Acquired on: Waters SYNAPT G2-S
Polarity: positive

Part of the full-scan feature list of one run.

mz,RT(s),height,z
421.146,526,8.0e2,-
253.155,526,6.6e2,-
273.145,526,6.3e2,-
208.061,526,6.2e2,-
829.367,526,6.2e2,-
310.104,527,1.2e3,-
514.082,527,1.1e3,-
543.240,527,1.1e3,-
384.092,527,8.7e2,-
553.261,527,7.3e2,-
241.082,527,7.3e2,-
258.108,527,6.7e2,-
288.119,527,6.5e2,-
379.183,527,6.0e2,-
589.356,527,5.3e2,-
106.050,527,4.9e2,-
365.106,528,9.1e2,-
275.135,528,7.2e2,-
810.379,528,5.6e2,-
686.194,529,8.9e2,-
533.222,529,6.9e2,-
274.103,530,2.0e3,1
231.098,530,1.8e3,-
235.093,530,1.0e3,-
284.087,530,8.6e2,-
259.142,530,7.7e2,-
487.163,530,6.6e2,-
238.157,530,5.8e2,-
247.093,530,5.4e2,-
295.150,531,2.7e3,1
217.082,531,1.6e3,-
610.282,531,1.1e3,1
270.064,531,1.0e3,-
195.026,531,9.1e2,-
289.151,531,8.8e2,-
259.129,531,8.5e2,-
262.104,531,8.4e2,-
244.093,531,6.6e2,-
173.056,531,6.3e2,-
198.088,531,5.0e2,-
482.196,531,5.0e2,-
277.140,531,4.9e2,-
254.150,532,2.1e3,-
122.027,532,1.1e3,-
745.200,532,1.1e3,-
225.124,532,7.9e2,-
342.142,532,7.0e2,-
120.012,532,6.8e2,-
212.092,532,6.4e2,-
263.013,532,5.3e2,-
153.999,532,4.8e2,-
254.077,534,1.9e3,1
158.092,534,1.4e3,-
253.093,534,1.4e3,-
544.136,534,1.3e3,-
496.129,534,1.3e3,-
213.049,534,1.1e3,-
115.087,534,1.0e3,-
504.192,534,8.3e2,-
566.304,534,7.9e2,2
228.171,534,6.7e2,-
303.070,534,6.3e2,-
375.222,534,6.0e2,-
225.097,534,4.9e2,-
343.124,535,2.7e3,-
133.097,535,2.2e3,-
127.039,535,1.2e3,-
522.202,535,1.2e3,1
545.134,535,7.7e2,-
145.050,536,1.6e3,-
260.087,536,1.4e3,-
278.123,536,1.4e3,-
114.066,536,1.1e3,-
568.151,536,7.1e2,1
256.093,536,6.9e2,-
247.140,536,6.4e2,-
348.069,536,4.8e2,-
278.087,537,1.1e3,-
321.081,537,1.0e3,-
243.098,537,1.0e3,-
225.087,537,1.0e3,-
354.138,537,7.8e2,-
363.165,537,7.4e2,-
347.158,537,6.2e2,-
260.077,537,5.9e2,-
480.134,537,5.8e2,-
515.146,537,5.2e2,-
339.093,537,5.0e2,-
173.021,539,1.3e3,-
228.071,539,1.1e3,-
712.951,540,7.2e2,-
650.999,540,6.7e2,-
765.989,540,5.9e2,1
408.052,540,5.7e2,-
597.958,540,4.9e2,-
535.505,541,2.8e3,-
536.503,541,1.7e3,1
480.006,541,1.1e3,-
230.995,541,1.0e3,-
460.982,541,8.0e2,-
593.503,541,7.6e2,1
365.012,541,7.2e2,-
708.495,541,6.6e2,1
345.989,541,5.8e2,-
827.947,541,5.4e2,-
536.005,541,4.8e2,-
332.156,542,2.6e3,-
133.028,542,2.3e3,-
728.925,542,6.7e2,-
498.937,542,5.2e2,-
575.975,543,9.5e2,-
250.017,543,7.6e2,-
295.150,544,2.1e3,-
374.129,544,1.4e3,1
479.008,544,6.8e2,-
116.071,545,8.9e2,-
209.059,546,4.9e2,-
566.303,547,8.8e2,2
173.021,549,1.3e3,-
190.047,549,6.6e2,-
334.145,549,5.6e2,-
363.166,550,1.0e3,-
262.140,550,6.2e2,-
130.050,552,2.0e3,-
203.066,552,1.9e3,-
221.077,552,1.8e3,1
335.074,552,1.7e3,-
106.050,552,1.0e3,-
175.071,552,6.9e2,-
156.065,552,6.6e2,-
192.050,552,6.6e2,-
724.336,552,6.2e2,-
273.119,553,6.4e2,-
408.052,554,5.8e2,-
248.088,555,8.7e2,-
834.239,556,1.7e3,-
279.155,556,1.4e3,-
337.171,556,1.1e3,-
206.045,556,8.7e2,-
472.156,556,8.3e2,-
328.125,556,7.0e2,-
365.105,556,5.6e2,-
364.063,557,2.8e3,1
298.097,557,2.3e3,1
260.088,557,1.7e3,-
136.062,557,1.1e3,-
114.066,557,8.6e2,-
265.138,557,5.6e2,-
687.207,557,5.3e2,-
255.134,558,2.0e3,1
126.055,558,2.0e3,1
332.145,558,1.5e3,-
533.219,558,9.1e2,-
527.157,558,9.0e2,-
543.132,558,7.7e2,1
426.062,558,7.6e2,-
762.216,558,6.4e2,-
358.136,558,5.9e2,-
458.471,559,1.6e3,1
275.160,559,1.0e3,-
381.146,559,5.0e2,-
412.124,561,2.6e3,-
426.139,561,2.5e3,-
287.135,561,2.2e3,-
268.166,561,1.9e3,1
248.113,561,6.7e2,-
263.079,561,6.6e2,-
247.106,561,6.3e2,-
251.160,561,6.0e2,-
315.084,561,5.8e2,-
293.170,561,5.7e2,-
283.130,561,5.3e2,-
313.139,561,5.0e2,-
408.162,561,4.9e2,-
760.218,562,2.1e3,-
180.102,562,1.7e3,1
112.051,562,1.7e3,-
347.156,562,1.3e3,1
810.373,562,7.0e2,-
515.537,562,6.1e2,1
773.341,562,5.5e2,-
401.121,562,5.3e2,-
399.164,562,5.1e2,1
253.155,562,4.9e2,-
319.126,563,1.1e3,-
262.104,563,1.0e3,-
245.058,563,6.3e2,-
236.149,563,5.2e2,-
487.157,563,5.1e2,-
147.077,563,4.9e2,-
142.050,564,1.6e3,-
303.065,564,9.9e2,-
321.076,564,9.8e2,-
264.053,564,9.4e2,-
200.038,564,8.9e2,-
170.081,564,6.1e2,-
185.056,564,5.5e2,-
405.161,565,5.0e2,-
287.967,566,7.1e2,-
416.860,567,2.3e3,-
189.087,567,5.8e2,-
182.081,568,1.9e3,-
458.127,568,4.9e2,-
361.208,568,4.9e2,-
358.113,569,1.9e3,1
138.055,569,9.6e2,-
428.176,570,2.5e3,-
410.164,570,1.3e3,-
210.112,570,1.1e3,-
672.200,570,6.5e2,-
355.067,570,5.6e2,-
285.053,570,5.3e2,-
241.116,570,5.3e2,-
257.059,570,5.0e2,-
124.039,571,1.3e3,-
160.060,571,1.3e3,-
203.067,571,5.9e2,-
273.120,571,5.5e2,-
273.145,573,1.2e3,-
263.098,573,9.8e2,-
135.031,573,6.8e2,-
180.088,575,1.8e3,-
249.144,575,9.5e2,-
749.278,575,5.6e2,-
336.894,576,1.4e3,-
182.987,576,1.1e3,-
158.951,576,8.6e2,-
454.815,576,6.1e2,-
243.043,577,1.5e3,-
186.022,577,1.5e3,-
289.049,577,1.4e3,1
307.059,577,1.1e3,-
214.017,577,5.9e2,-
290.087,578,2.6e3,1
308.098,578,1.4e3,1
283.139,578,9.1e2,-
470.148,578,8.4e2,1
688.169,578,7.8e2,-
197.045,578,5.9e2,-
213.124,578,5.3e2,-
167.034,578,4.9e2,-
672.193,579,9.2e2,1
204.087,579,7.3e2,-
128.034,580,2.1e3,-
205.154,580,1.9e3,1
146.045,580,1.8e3,-
834.238,580,1.6e3,-
249.083,580,1.5e3,-
100.039,580,1.3e3,-
348.140,580,1.2e3,-
656.296,580,1.0e3,2
819.287,580,9.2e2,-
189.050,580,5.0e2,-
304.161,581,1.7e3,-
761.220,581,1.1e3,1
270.010,581,4.8e2,-
526.126,582,1.7e3,1
495.096,582,1.1e3,-
204.032,582,6.3e2,-
208.169,582,5.0e2,-
199.108,583,9.7e2,-
245.113,583,8.0e2,-
835.232,583,7.0e2,-
486.499,583,6.1e2,-
189.135,583,5.9e2,-
327.032,583,5.8e2,-
284.120,583,5.8e2,-
394.072,585,1.3e3,-
313.016,585,1.2e3,-
507.061,585,9.5e2,-
263.142,585,8.2e2,-
335.155,585,6.4e2,-
223.020,585,6.2e2,-
688.197,585,5.2e2,-
241.031,585,5.1e2,-
238.038,586,1.3e3,-
296.096,586,1.1e3,-
289.150,586,8.8e2,-
759.221,587,2.6e3,-
221.011,587,5.9e2,-
534.098,588,2.1e3,1
341.047,588,2.1e3,-
250.038,588,1.1e3,-
192.050,588,8.6e2,-
616.254,589,7.8e2,-
835.229,589,6.8e2,-
576.756,590,8.2e2,1
507.060,591,1.8e3,-
394.073,591,1.5e3,1
491.087,591,1.1e3,-
276.155,591,6.8e2,-
298.052,591,6.7e2,-
156.065,592,9.6e2,-
331.147,592,5.3e2,-
219.134,593,7.2e2,-
685.350,593,6.0e2,-
142.087,593,5.4e2,-
123.055,594,6.7e2,-
227.100,594,6.0e2,-
130.050,595,8.0e2,-
290.134,595,6.6e2,-
197.140,595,6.6e2,-
259.093,595,5.8e2,-
235.129,595,5.6e2,-
386.998,596,1.2e3,-
496.128,596,7.0e2,1
306.082,596,4.9e2,-
328.957,597,2.2e3,-
426.932,597,9.0e2,-
136.931,597,7.1e2,-
210.060,597,7.0e2,-
845.007,599,2.8e3,1
652.982,599,2.8e3,-
317.017,599,2.2e3,-
361.007,599,1.9e3,-
186.991,599,1.9e3,-
393.981,599,1.6e3,-
438.979,599,1.3e3,-
291.002,599,9.4e2,-
318.998,599,8.6e2,-
299.006,599,7.8e2,-
201.956,599,7.3e2,-
386.986,599,7.3e2,-
342.997,599,6.2e2,-
168.980,599,5.7e2,-
636.818,599,5.1e2,2
427.002,600,2.4e3,-
734.979,600,2.3e3,1
433.991,600,2.0e3,-
542.953,600,1.2e3,-
124.991,600,8.9e2,-
129.018,600,8.8e2,-
640.927,600,6.1e2,-
175.023,600,4.8e2,-
540.988,601,6.9e2,-
507.006,601,5.9e2,-
139.002,601,5.1e2,-
330.989,601,5.1e2,-
195.050,602,2.8e3,1
283.029,602,2.5e3,1
533.001,602,2.4e3,2
410.988,602,1.9e3,-
436.987,602,1.5e3,2
658.977,602,1.4e3,1
599.056,602,1.3e3,1
213.037,602,1.1e3,-
640.000,602,1.1e3,-
640.997,602,1.1e3,2
329.990,602,1.1e3,2
584.984,602,1.1e3,2
357.018,602,9.4e2,-
274.042,602,8.6e2,-
737.160,602,8.1e2,1
265.019,602,8.1e2,-
212.041,602,6.8e2,-
688.986,602,6.8e2,-
544.986,602,6.6e2,-
185.041,602,6.6e2,-
168.033,602,6.3e2,-
167.055,602,6.2e2,-
746.998,602,6.1e2,-
352.998,602,5.9e2,-
426.975,602,5.7e2,-
221.029,602,5.6e2,-
592.974,602,5.6e2,-
183.049,602,5.3e2,-
418.014,603,2.8e3,2
327.019,603,2.7e3,1
141.040,603,2.4e3,-
419.013,603,2.3e3,2
536.998,603,2.3e3,2
632.010,603,2.1e3,2
296.994,603,2.1e3,-
273.045,603,2.0e3,-
430.498,603,2.0e3,-
109.013,603,2.0e3,-
195.014,603,1.8e3,-
127.024,603,1.8e3,-
477.987,603,1.6e3,-
478.487,603,1.6e3,2
101.008,603,1.6e3,-
536.497,603,1.6e3,-
680.998,603,1.5e3,2
143.031,603,1.5e3,-
728.024,603,1.4e3,2
140.056,603,1.4e3,-
323.001,603,1.4e3,-
125.025,603,1.4e3,-
303.019,603,1.4e3,1
739.009,603,1.3e3,2
148.024,603,1.3e3,-
211.045,603,1.1e3,-
126.022,603,1.1e3,-
125.008,603,1.1e3,-
573.999,603,1.1e3,2
585.984,603,1.1e3,-
215.003,603,1.1e3,-
692.982,603,1.1e3,2
210.024,603,1.0e3,-
180.974,603,1.0e3,-
